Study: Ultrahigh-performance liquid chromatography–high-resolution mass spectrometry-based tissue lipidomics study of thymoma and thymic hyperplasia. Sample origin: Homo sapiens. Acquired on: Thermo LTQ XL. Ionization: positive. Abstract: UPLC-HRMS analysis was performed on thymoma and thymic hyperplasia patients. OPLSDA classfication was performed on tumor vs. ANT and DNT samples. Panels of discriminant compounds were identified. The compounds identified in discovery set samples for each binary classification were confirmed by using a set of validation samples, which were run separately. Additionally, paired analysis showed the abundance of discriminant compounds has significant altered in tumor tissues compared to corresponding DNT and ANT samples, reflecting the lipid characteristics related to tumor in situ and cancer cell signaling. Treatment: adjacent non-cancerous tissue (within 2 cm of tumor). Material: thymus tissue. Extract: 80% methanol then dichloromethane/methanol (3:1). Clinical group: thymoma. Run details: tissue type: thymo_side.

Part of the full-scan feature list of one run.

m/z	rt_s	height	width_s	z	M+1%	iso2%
898.600	64	1.3e4	6	2	109	-
549.570	64	1.2e4	4	-	-	-
600.416	64	8.8e3	6	1	35	-
384.371	64	6.7e3	23	-	-	-
294.279	64	6.0e3	6	-	-	-
338.378	64	4.8e3	15	-	-	-
428.372	64	3.2e3	4	-	-	-
623.450	64	3.0e3	4	-	-	-
653.654	65	2.6e4	7	1	43	-
115.123	65	9.7e3	25	-	-	-
581.397	65	9.3e3	19	-	-	-
496.419	65	9.2e3	7	-	-	-
356.316	65	8.6e3	30	-	-	-
269.227	65	6.9e3	5	-	-	-
540.446	65	5.4e3	12	-	-	-
141.113	65	3.0e3	6	-	-	-
535.519	66	1.8e4	4	-	-	-
832.560	66	1.1e4	8	2	74	-
582.406	66	1.1e4	7	-	-	-
452.393	66	9.7e3	9	-	-	-
855.090	66	6.7e3	7	-	-	-
593.596	66	5.7e3	4	-	-	-
833.076	66	4.7e3	6	-	-	-
568.426	67	2.9e4	7	1	36	-
431.384	67	2.1e4	5	1	16	-
356.388	67	2.0e4	6	1	19	-
854.574	67	1.5e4	8	2	66	-
511.518	67	1.2e4	4	-	-	-
832.568	67	1.0e4	6	2	80	-
408.367	67	6.5e3	11	-	-	-
564.396	67	6.0e3	6	-	-	-
116.107	67	4.2e3	23	-	-	-
383.334	67	4.0e3	22	-	-	-
129.102	67	3.8e3	6	-	-	-
551.586	68	1.7e4	6	1	35	-
273.290	68	9.5e3	5	-	-	-
122.125	68	6.8e3	48	-	-	-
789.036	68	5.6e3	14	2	67	-
419.184	68	3.8e3	6	-	-	-
621.487	68	3.5e3	6	-	-	-
583.413	69	3.3e4	7	-	-	-
584.421	69	2.4e4	6	1	25	-
524.370	69	1.4e4	8	1	33	-
648.506	69	1.0e4	9	-	-	-
810.548	69	9.6e3	10	2	94	-
199.974	69	8.6e3	16	-	-	-
563.507	69	7.7e3	5	-	-	-
847.677	69	7.7e3	9	-	-	-
551.426	69	6.7e3	4	-	-	-
572.440	69	5.1e3	11	-	-	-
404.313	69	4.9e3	15	-	-	-
286.927	69	4.7e3	42	-	-	-
639.561	69	4.6e3	4	-	-	-
665.618	69	4.3e3	9	-	-	-
296.332	69	4.1e3	5	-	-	-
788.545	69	4.1e3	10	-	-	-
339.336	69	4.0e3	17	-	-	-
370.332	69	3.9e3	8	-	-	-
270.244	69	3.9e3	9	-	-	-
115.086	69	3.5e3	53	-	-	-
327.337	70	3.7e4	8	1	17	-
105.042	70	2.3e4	9	-	-	-
198.113	70	1.5e4	7	-	-	-
444.362	70	1.4e4	13	-	-	-
398.435	70	1.2e4	6	1	27	-
813.497	70	7.1e3	7	1	58	-
354.409	70	6.9e3	13	-	-	-
459.308	70	6.7e3	12	-	-	-
554.209	70	6.0e3	9	-	-	-
430.310	70	5.9e3	12	-	-	-
410.245	70	5.5e3	11	-	-	-
146.081	70	4.9e3	19	-	-	-
172.076	70	4.8e3	14	-	-	-
398.363	70	4.7e3	9	-	-	-
621.618	70	4.7e3	12	-	-	-
597.513	70	4.3e3	6	-	-	-
585.532	71	2.5e4	8	1	38	-
352.393	71	1.4e4	6	-	-	-
532.227	71	1.3e4	13	-	-	-
631.524	71	1.1e4	8	1	45	-
912.796	71	1.1e4	8	1	72	-
338.330	71	1.0e4	12	-	-	-
567.420	71	9.6e3	6	-	-	-
788.535	71	9.1e3	12	1	41	-
350.254	71	8.1e3	11	-	-	-
682.518	71	7.3e3	5	-	-	-
288.287	71	6.4e3	7	-	-	-
785.503	71	5.9e3	11	-	-	-
258.279	71	4.8e3	9	-	-	-
434.360	71	3.9e3	9	-	-	-
500.209	71	3.8e3	14	-	-	-
623.529	72	3.7e4	7	1	36	-
665.576	72	3.1e4	8	1	44	-
549.409	72	1.7e4	13	1	47	-
846.675	72	9.9e3	9	-	-	-
767.685	72	9.3e3	10	1	47	-
438.240	72	7.8e3	12	-	-	-
398.247	72	7.0e3	11	-	-	-
679.519	72	5.8e3	7	-	-	-
173.132	72	5.2e3	10	-	-	-
